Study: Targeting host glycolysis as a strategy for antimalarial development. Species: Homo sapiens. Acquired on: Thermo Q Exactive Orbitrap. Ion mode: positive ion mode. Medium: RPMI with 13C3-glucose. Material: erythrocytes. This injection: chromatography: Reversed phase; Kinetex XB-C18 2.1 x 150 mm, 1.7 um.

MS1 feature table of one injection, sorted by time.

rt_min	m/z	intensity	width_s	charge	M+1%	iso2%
1.19	151.112	3.2e5	3	-	-	-
1.19	143.107	3.0e5	3	-	-	-
1.19	187.108	3.0e5	4	-	-	-
1.19	145.097	3.0e5	3	-	-	-
1.19	99.056	2.4e5	3	-	-	-
1.19	146.961	2.2e5	3	-	-	-
1.19	111.081	2.2e5	3	-	-	-
1.19	176.972	2.1e5	3	-	-	-
1.19	117.091	2.0e5	3	-	-	-
1.19	161.096	1.8e5	3	-	-	-
1.19	207.175	1.8e5	3	-	-	-
1.19	122.060	1.7e5	3	-	-	-
1.35	297.963	2.3e5	6	-	-	-
1.36	126.494	1.7e5	9	-	-	-
1.36	326.945	1.6e5	4	-	-	-
1.37	168.020	2.2e5	2	-	-	-
1.37	146.487	2.0e5	7	-	-	-
1.39	170.918	1.7e5	5	-	-	-
1.40	191.066	1.6e5	6	-	-	-
1.41	264.968	2.1e5	6	-	-	-
1.41	197.946	1.6e5	8	-	-	-
1.42	177.007	3.4e5	9	-	-	-
1.42	212.059	3.3e5	7	-	-	-
1.43	271.967	3.1e5	4	-	-	-
1.43	120.066	2.8e5	4	-	-	-
1.44	112.051	1.9e5	4	-	-	-
1.44	159.028	1.6e5	6	-	-	-
1.44	219.010	1.5e5	5	-	-	-
1.44	69.046	1.3e5	6	-	-	-
1.45	250.006	3.1e5	6	-	-	-
1.45	127.513	1.5e5	5	-	-	-
1.45	148.992	1.5e5	3	-	-	-
1.45	342.984	1.5e5	4	-	-	-
1.45	262.104	1.3e5	7	-	-	-
1.46	203.053	3.2e5	5	-	-	-
1.46	267.978	1.8e5	3	-	-	-
1.49	292.959	2.7e5	4	-	-	-
1.51	721.287	2.9e5	3	-	-	-
1.51	219.048	2.5e5	6	-	-	-
1.56	299.962	1.0e5	6	-	-	-
